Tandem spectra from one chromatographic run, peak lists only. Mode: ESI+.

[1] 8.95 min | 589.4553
589.4586	100
307.1956	24
586.4471	21
333.2090	20
293.2068	18
165.0798	17
337.1820	15
328.0995	14
586.4180	13
263.1993	13
209.1676	13
308.2288	13
316.1394	12
325.2592	11
361.1529	11
293.1735	11
231.1098	10
290.2175	10
463.3419	10
435.2030	10
506.3072	10
109.0701	10

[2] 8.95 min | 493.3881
493.3854	100
475.3869	13
475.4764	7
477.3472	7
109.1059	6
240.1562	6
436.3801	6
137.0975	5
169.0441	5
383.3185	5
217.1608	5
173.1203	5
179.1860	5
473.3284	5
490.4063	5
491.3593	5
468.3487	5
283.2656	5
476.3832	4
139.1421	4
161.1357	4
318.3027	4

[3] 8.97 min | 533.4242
533.4188	100
195.1406	21
531.4225	19
531.3723	18
265.2440	13
121.1015	12
95.0839	12
515.3624	9
442.3472	8
448.2692	8
173.1326	7
155.0498	7
223.1180	7
83.0763	7
171.1135	6
81.0601	6
181.1903	6
223.1735	6
159.1169	6
164.1059	6
108.0910	6
131.0818	6

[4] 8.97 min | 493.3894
493.3882	100
475.3812	23
213.1489	20
239.1724	17
95.0900	16
109.1063	15
489.8095	15
263.2504	14
365.2242	14
155.1031	14
113.0957	13
247.2342	13
247.2023	11
184.1217	11
491.4200	11
448.2416	11
271.8007	10
401.3483	9
419.3171	9
476.4264	9
210.1656	9
231.1996	9

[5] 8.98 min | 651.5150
651.5085	100
337.1046	61
649.4902	45
338.1087	27
633.5009	19
339.2692	18
631.5038	15
351.2463	15
649.4215	14
648.5198	12
648.4328	11
615.5090	10
649.3700	10
275.2049	10
631.4672	10
277.2118	9
227.1083	9
339.3021	8
367.2563	8
634.5212	8
293.1885	8
338.0403	8

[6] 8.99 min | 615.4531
615.4552	100
613.4536	12
219.2082	11
327.2505	11
333.2031	11
299.2262	9
399.2738	9
351.1601	9
163.0757	9
259.1638	8
209.1083	8
199.1098	8
135.1242	8
259.2121	8
143.0907	8
260.2072	8
499.4225	8
600.3299	8
175.1405	8
205.0936	8
202.1617	7
306.2032	7

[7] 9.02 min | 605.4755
605.4695	100
313.2771	39
275.1983	32
603.4338	32
349.2324	31
587.4640	29
603.5023	28
588.4771	26
303.2380	20
179.1169	18
602.4772	18
111.1167	18
179.1456	18
588.4279	17
603.3854	17
171.1188	16
151.1133	15
149.1377	15
187.1303	14
571.4502	14
115.0382	14
327.2387	14

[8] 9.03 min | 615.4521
615.4528	100
333.2103	57
613.4445	23
361.2296	17
108.0857	17
334.1856	14
289.2481	14
277.2157	12
546.4162	10
331.1544	10
315.1973	10
287.1690	9
612.4720	9
387.2535	9
107.0910	9
597.5089	8
247.1155	8
319.2040	8
193.2016	8
316.2039	8
343.3014	8
484.3143	8

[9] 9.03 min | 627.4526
627.4558	100
313.2812	26
317.2025	20
345.2057	19
277.2029	18
625.4325	14
311.2315	13
387.2763	13
310.2226	13
177.1002	13
237.1826	12
279.2338	12
423.3671	11
611.4595	11
611.5091	11
469.3421	11
355.2041	11
167.0964	11
606.4297	11
609.4974	11
215.1574	10
197.1417	10

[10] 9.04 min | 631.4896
631.4890	100
629.4691	63
293.2090	23
615.4922	18
628.4592	17
351.2470	15
339.2905	14
277.2215	12
337.1101	12
313.2528	11
133.1038	10
393.3162	9
159.1200	8
348.2490	8
100.0808	8
339.2450	8
319.2218	8
237.1748	8
333.2501	7
451.3175	7
629.4045	7
247.2360	7

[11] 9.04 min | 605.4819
605.4801	100
587.4593	43
603.4807	43
603.4318	38
602.4430	38
275.2025	34
293.2160	30
351.2521	30
311.2526	28
277.2180	25
179.1438	23
277.1838	23
297.2277	21
161.1250	21
602.5303	20
207.1339	20
369.2917	19
365.1446	18
149.1392	18
149.0469	16
91.0554	16
313.2679	16

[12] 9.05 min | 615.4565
615.4510	100
333.2070	86
613.4438	31
335.2273	26
247.2412	20
427.2552	20
123.1178	16
163.1505	16
311.2462	15
312.2172	15
193.0506	15
334.2270	14
365.1266	14
612.5715	14
193.1148	14
196.1060	14
317.2109	13
333.2545	13
292.1978	12
383.2320	12
613.4973	12
363.2730	12

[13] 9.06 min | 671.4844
671.4902	100
668.5397	10
669.5134	9
333.2102	9
389.2249	6
334.2056	6
349.1994	5
243.2120	4
335.2185	3
335.2513	3
355.1719	3
106.0610	3
175.1274	3
117.0961	3
283.8631	3
310.1740	3
326.3105	3
259.2086	3
653.4974	3
392.1286	3
173.1611	2
214.1095	2

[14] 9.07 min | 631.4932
631.4848	100
629.4403	36
613.4880	34
275.2014	26
339.2957	22
353.2642	21
628.4275	19
340.2925	17
191.1461	15
338.2832	15
615.3898	14
614.4811	13
294.2181	12
261.1005	12
351.2584	12
277.2090	12
628.4964	12
271.1767	11
215.1357	11
614.5223	11
200.0393	10
263.2273	10

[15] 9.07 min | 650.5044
337.1100	100
631.4772	45
339.2917	34
293.2118	30
647.4790	23
227.1300	22
367.2380	22
337.0592	21
338.1118	18
650.5123	16
339.2523	15
648.4484	14
109.0985	14
648.4844	12
275.1958	12
317.2023	11
647.4022	11
276.1990	11
632.4744	10
297.2452	10
365.2372	10
155.1104	9

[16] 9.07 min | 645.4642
645.4684	100
643.5125	18
643.4506	15
333.2084	9
631.5040	9
631.4645	8
339.2794	8
227.1267	7
355.2650	7
295.2373	6
625.5080	6
293.2103	6
190.0727	6
367.2419	5
642.5079	5
290.2030	5
489.3627	5
271.1138	5
365.1314	5
262.1520	5
147.0535	5
334.1977	5

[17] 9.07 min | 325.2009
325.1960	100
305.2085	23
283.2322	21
306.2100	20
269.1372	16
323.3004	14
291.2042	13
279.1683	12
209.1489	8

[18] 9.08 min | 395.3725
395.3777	100
159.1145	45
393.2983	32
376.2816	23
173.1348	17
149.1003	17
135.1199	17
241.2012	16
317.3200	15
199.1496	15
125.0764	13
175.0982	13
99.0452	12
145.1023	12
335.2668	12
82.0798	12
275.2679	12
187.1252	11
297.2586	11
376.3594	11
393.2443	11
275.2137	10

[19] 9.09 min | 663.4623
663.4590	100
495.2687	43
383.1434	35
607.3870	28
439.1990	26
551.3360	24
496.2755	22
661.4664	22
327.0847	13
251.0476	12
661.5386	12
496.2260	11
552.3392	11
384.1256	10
440.2098	10
215.7882	10
660.5055	9
553.2660	8
325.2556	8
203.1644	8
184.0873	8
255.1841	7

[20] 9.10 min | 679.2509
365.1351	100
677.5316	75
337.0981	52
677.4865	47
676.5247	38
366.1431	32
675.5221	26
338.1087	15
663.4470	9
676.3765	9
367.1932	8
368.2488	8
676.4214	8
337.2159	7
364.2315	7
463.1946	7
167.0999	7
233.1767	7
617.4933	7
187.0954	7
393.2420	7
495.2762	7

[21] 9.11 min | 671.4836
671.4823	100
669.4939	21
333.2080	6
334.2051	4
389.2193	3
668.5064	3
668.5472	3
411.1195	2
156.1352	2
184.1065	2
126.0846	2
610.4116	2
227.1424	2
279.2419	2
173.1385	2
539.4484	2
669.3550	2
295.1960	2
574.4678	2
337.2401	2
266.1789	2
297.1212	2

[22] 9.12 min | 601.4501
601.4494	100
317.1710	75
599.4388	45
599.4780	30
319.2240	23
599.3854	19
318.1771	15
598.4719	14
320.2326	10
365.1400	10
319.1912	10
301.1894	9
290.1341	8
125.0594	7
274.2269	7
345.2047	7
562.3660	7
265.2315	7
285.2413	7
193.0817	6
234.1093	6
317.0970	6

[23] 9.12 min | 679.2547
365.1355	100
677.5401	38
366.1311	35
337.1032	32
676.5297	32
676.4897	30
677.4961	22
675.5200	17
338.1064	9
675.4582	8
233.0857	7
676.3915	7
99.0820	7
261.1115	6
252.1010	6
399.2739	6
125.1357	6
254.2030	6
222.1454	6
135.0963	5
139.1003	5
117.0935	5

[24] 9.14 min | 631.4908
631.4881	100
629.4760	19
277.2160	10
615.4769	9
193.1198	6
177.1060	5
295.2300	5
345.1999	5
227.1095	4
275.2019	4
93.0683	4
610.4976	4
266.2881	4
183.1248	4
339.2851	4
351.2391	4
352.2762	4
293.2141	4
614.4995	4
257.1880	3
376.2241	3
241.1979	3

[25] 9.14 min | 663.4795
661.4722	100
495.2861	49
661.5314	48
576.4590	45
661.4025	40
283.2662	39
339.2907	35
113.0542	31
379.2481	29
421.2528	29
332.2202	28
661.3666	28
93.0755	27
168.0930	27
455.3462	27
142.1186	26
660.4555	26
551.3885	25
383.1458	24
383.2929	24
578.4444	24
251.1223	23

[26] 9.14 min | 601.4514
317.1732	100
601.4453	69
599.4594	54
411.3595	24
412.3525	15
319.2213	14
317.1170	12
318.1737	9
365.1271	9
599.3636	8
262.1012	8
297.2408	8
188.1113	7
396.3875	6
171.0818	6
423.3681	6
184.1378	6
365.0550	6
583.3616	6
179.0700	6
281.2436	6
135.1156	6

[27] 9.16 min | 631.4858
631.4861	100
629.4750	17
613.4707	8
629.4213	7
239.2435	5
628.4623	5
351.2395	5
95.0890	4
196.1119	4
291.1996	4
313.2632	4
321.2276	4
616.5052	4
339.2768	4
365.1377	4
612.4885	4
345.2101	3
337.2440	3
109.0690	3
629.3718	3
227.0942	3
247.2097	3

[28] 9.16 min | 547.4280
547.4338	100
319.2295	43
545.4117	40
121.1038	24
262.1636	21
271.2492	21
157.0995	18
324.8383	18
531.3633	16
417.3286	15
350.3808	15
531.4008	14
261.1377	14
277.2125	14
420.3731	14
265.2268	13
339.1034	12
403.3705	12
526.4318	12
247.1663	12
284.2328	12
165.0854	12

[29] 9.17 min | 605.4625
603.4547	100
605.4612	41
603.3644	13
365.1371	8
275.1894	8
279.2284	7
589.4973	7
602.4358	7
590.4925	6
603.2861	6
165.0895	5
309.2405	5
311.2542	5
588.4567	5
271.2653	4
161.1004	4
319.2106	4
277.2114	4
180.1035	4

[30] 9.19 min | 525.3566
525.3575	100
523.3922	8
302.2747	6
177.1272	6
233.0447	6
523.4242	6
227.0657	5
235.7956	5
269.2372	5
225.1873	5
508.3578	5
479.3850	5
523.5698	4
270.2246	4
507.4628	4
268.2229	3
183.0982	3
400.3200	3
521.1075	3
522.4507	3
509.3316	3
508.2797	3

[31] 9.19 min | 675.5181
675.5125	100
673.4965	32
365.1361	27
673.4491	21
337.1118	18
672.4948	11
365.0834	8
373.2711	8
319.2608	7
391.2209	7
361.1483	7
585.4081	7
281.2418	6
362.2367	6
280.2167	6
338.2270	6
637.6017	6
211.0601	6
373.2104	6
659.4875	6
155.0962	6
353.2704	6

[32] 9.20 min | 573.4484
573.4467	100
261.0971	9
335.1923	8
400.3151	8
261.2282	8
337.1070	8
389.2267	8
115.0753	7
215.0142	7
91.0531	7
95.0892	7
157.1097	7
132.1077	7
319.1459	7
292.2330	7
536.3251	7
269.1598	6
248.1584	6
570.4609	6
277.1363	6
277.1529	6
99.0800	6

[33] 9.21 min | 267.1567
149.1303	100
249.1341	69
125.1007	64
109.1046	56

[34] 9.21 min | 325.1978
325.1938	100
95.0832	15
189.0679	12
269.1393	8

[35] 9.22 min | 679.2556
365.1391	100
337.1014	41
677.5212	27
676.5215	22
338.1075	20
366.1410	15
675.4906	9
676.3638	8
676.4409	8
677.4462	7
675.4389	5
274.1788	5
285.2257	5
143.0738	5
675.6002	5
256.1727	4
339.3010	4
409.3882	4
319.1630	4
492.3839	4
208.8472	4
386.2251	4

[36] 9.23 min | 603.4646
603.4617	100
317.1680	64
601.4480	56
319.1920	30
600.4637	10
318.1720	8
323.2560	7
365.1453	7
261.1063	7
365.1180	7
179.0885	6
291.2008	6
589.4846	6
300.0865	6
319.2417	6
324.2530	5
303.1621	5
441.3590	5
589.4492	5
217.1882	5
547.4076	5
247.1998	5

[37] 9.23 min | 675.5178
673.4728	100
365.1295	60
391.2408	48
337.1048	45
672.5380	27
141.0933	15
365.2085	15
307.1995	14
338.2288	14
656.5213	13
335.0871	12
335.2263	12
249.1150	11
393.2419	11
573.4686	11
279.1605	11
294.1080	10
533.3911	10
333.1885	10
395.2823	10
423.3162	10
208.0982	10

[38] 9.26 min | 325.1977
325.2013	100
323.1190	19
323.2010	17
167.0877	15
269.1382	12
109.0695	11
279.9032	8

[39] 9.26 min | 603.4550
603.4524	100
601.4666	38
319.1845	26
600.4614	12
317.1734	11
601.3679	10
320.2241	8
322.2462	8
589.4731	7
263.1236	7
345.1896	7
319.2325	7
291.1908	6
175.1514	6
339.2774	6
321.2281	5
347.2297	5
349.2317	5
317.1069	5
601.2903	5
341.2849	4
584.4078	4

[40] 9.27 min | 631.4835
631.4897	100
629.4614	74
375.2381	9
291.1901	8
319.2135	8
616.4894	5
347.2154	4
277.1986	4
615.4859	4
313.2646	4
345.2216	4
376.2499	3
255.2193	3
598.6002	3
136.1224	3
97.1046	3

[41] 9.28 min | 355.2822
109.0973	100
353.1027	73
159.1144	43
353.3753	43
178.1632	27

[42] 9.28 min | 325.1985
325.1968	100
269.1273	12
308.2545	9
322.9611	6
323.1553	5

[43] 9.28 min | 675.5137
675.5200	100
365.1296	44
673.5064	33
393.2530	18
337.1176	8
337.0961	7
402.2393	7
391.2375	7
672.4908	6
672.5369	6
339.2265	6
335.1758	5
493.2237	5
110.1049	5
494.4481	5
369.2657	5
590.4743	5
267.1755	4
304.2108	4
81.0754	4
641.4739	4
197.1155	4

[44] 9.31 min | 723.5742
723.5731	100
721.5618	30
657.4957	17
658.5107	8
657.4224	7
658.5449	6
720.6086	6
196.1625	4
264.2774	4
337.1216	4
384.2568	4
283.2659	4
443.3053	4
192.1043	4
720.5130	3
583.4033	3
223.1454	3
307.2324	3
199.1425	3
428.2966	3
217.1782	3
720.5583	3

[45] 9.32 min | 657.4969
657.5046	100
655.5044	26
308.2493	16
637.5112	12
145.0605	9
251.2362	8
375.2462	7
319.2238	7
638.5107	7
413.2924	6
330.2673	6
403.2323	5
550.4863	4
396.2986	4
431.3077	4
280.2534	4
395.2896	4
414.2933	4
550.4331	4
375.2162	4
281.2664	4
309.2552	3

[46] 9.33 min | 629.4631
629.4719	100
627.4668	3
214.1533	3
319.2333	3
317.2015	3
347.2157	2
259.2095	2
459.1170	2
276.2125	2
388.2886	2
615.5070	2
225.1912	2
227.1740	2
177.1633	2
219.0699	2
295.2050	2
315.2490	2
208.1571	2
339.2926	2
350.2880	2
319.2039	1
351.2420	1

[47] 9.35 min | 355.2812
355.2801	100
217.0881	8
153.1281	8
353.2570	8
319.1974	7
336.3176	7
353.2833	5

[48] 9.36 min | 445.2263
443.3404	100
443.3058	30
443.2635	29
259.0264	26
231.0273	26
315.1016	22
429.3000	21
197.1360	20
259.0036	17
371.1581	17
179.0668	17
443.2167	15
333.1123	13
427.4408	13
389.1694	8
426.2424	6

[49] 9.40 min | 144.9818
121.9671	100
103.9552	40
121.9373	12

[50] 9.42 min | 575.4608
575.4631	100
573.4358	41
319.2245	23
261.1432	13
573.3823	11
337.1073	11
320.2190	10
319.1649	10
189.1093	10
179.1421	10
277.2038	9
400.3529	9
177.1668	8
289.1653	8
405.3792	8
278.2285	7
97.0598	7
128.1160	7
233.0081	7
473.3539	7
556.4595	7
262.1443	7

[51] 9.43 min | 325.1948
325.1949	100
323.1829	12
213.0336	9
275.1941	9

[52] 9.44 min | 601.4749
601.4818	100
599.4614	53
319.2202	24
318.2029	9
317.2050	6
317.1766	6
598.4650	3
365.1308	3
349.2440	3
179.1459	3
320.1581	3
447.3028	3
255.1403	2
389.2587	2
163.0930	2
175.1235	2
305.1524	2
487.2982	2

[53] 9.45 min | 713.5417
713.5430	100
711.5590	10
711.4998	4
267.1638	4
430.2853	4
629.3425	4
711.4316	4
337.2839	4
711.6139	4
569.4515	3
655.5004	3
107.0853	3
157.1121	3
186.1189	3
367.1519	3
398.3322	3
417.2195	3
696.5276	3
430.3226	3
432.3087	3
655.4541	2
169.0539	2

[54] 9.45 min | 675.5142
675.5076	100
365.1329	67
673.4879	53
337.1055	22
672.5421	13
283.2570	11
533.3718	10
391.2318	10
521.4009	10
211.0121	9
433.2899	9
559.3699	9
253.1004	9
279.2498	8
657.5034	8
317.2198	8
394.2308	8
210.1137	7
361.2354	7
339.2902	7
367.2298	7
403.2032	7

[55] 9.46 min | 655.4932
655.4869	100
317.2100	13
338.1044	6
337.1053	4
339.2867	4
653.5269	3
653.4885	3
373.2325	2
318.2157	2
279.2330	2
365.1368	2
637.5205	2
653.4307	1
652.5240	1
345.1602	1
374.2379	1
125.1008	1
395.2970	1
638.5245	1
213.1480	1
339.1204	1
337.3087	1

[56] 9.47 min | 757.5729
757.5796	100
755.6130	16
754.5744	11
755.5479	6
754.6202	6
147.1176	4
753.5684	3
477.3038	3
125.0740	3
738.5726	3
711.9630	3
197.0832	3
289.1461	3
209.0817	3
374.2423	3
117.0686	3
311.2439	2
339.2834	2
475.2944	2
323.1612	2
417.0665	2
445.2511	2

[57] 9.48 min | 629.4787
629.4706	100
277.2223	29
615.4461	22
319.2205	22
195.0764	22
291.1821	21
250.2211	21
344.1921	20
313.2690	19
576.4961	19
337.0823	18
611.5417	18
299.0480	17
585.3913	17
95.0843	17
249.2218	16
627.3937	16
375.2094	16
165.0945	15
317.1984	15
421.3540	15
615.5409	15

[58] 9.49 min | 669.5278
669.5248	100
365.1227	6
667.5244	4
335.2267	4
281.1200	4
593.5299	3
412.2744	3
599.4714	3
389.1919	3
267.2884	3
387.2771	2
250.2468	2
252.1418	2
667.4149	2
323.2542	2
313.2843	2
173.1099	2
384.2456	2
387.2261	2
388.2772	2
371.2697	2
376.3156	2

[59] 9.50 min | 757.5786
757.5820	100
755.5624	13
755.6071	10
445.2434	9
755.4796	7
234.1818	6
621.3907	5
754.5779	5
716.5054	5
261.2122	4
265.2265	4
337.1082	4
434.2222	4
303.1079	4
375.9223	4
727.5063	4
445.2094	4
402.3268	4
455.2631	4
176.1076	3
212.1081	3
225.0421	3

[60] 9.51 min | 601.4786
601.4848	100
319.2204	25
599.4646	16
319.1905	5
365.1352	5
321.2158	4
320.1756	4
320.2174	3
331.2056	3
447.2763	2
228.8213	2
545.5125	2
93.0675	2
535.4294	2
397.3743	2
115.0803	2
387.2295	2
390.2374	2
322.6927	2
317.1949	2
417.3351	2
107.0925	2

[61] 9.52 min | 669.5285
669.5253	100
667.5015	6
365.1178	5
192.1043	4
555.4017	4
598.4159	4
288.2224	3
666.4899	3
377.3215	3
469.4491	3
469.3460	3
241.2010	3
608.3913	3
301.1390	3
384.2274	3
252.2464	3
265.1383	3
417.2860	2
666.5804	2
323.2666	2
607.4772	2
313.2593	2

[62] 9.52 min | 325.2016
325.1998	100
325.1631	55
325.2757	18
325.1293	6

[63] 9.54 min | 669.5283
669.5273	100
667.5644	9
667.4890	9
382.3035	4
267.0960	3
365.1160	3
576.5015	3
651.3611	3
533.3836	3
634.5848	3
445.2267	3
335.1587	3
667.4059	3
311.1340	3
308.2524	3
203.1287	3
297.2299	3
413.3960	3
384.2203	3
256.1666	3
280.2394	2
666.3740	2

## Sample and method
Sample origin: Homo sapiens
Mass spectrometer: maXis
Preparation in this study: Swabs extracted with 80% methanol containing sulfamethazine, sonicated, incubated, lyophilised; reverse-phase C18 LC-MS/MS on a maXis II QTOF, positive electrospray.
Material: skin swab
Clinical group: deceased
Extract: 80% methanol
Method: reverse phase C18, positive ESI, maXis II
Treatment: decomposition of donor body outdoors
Dataset: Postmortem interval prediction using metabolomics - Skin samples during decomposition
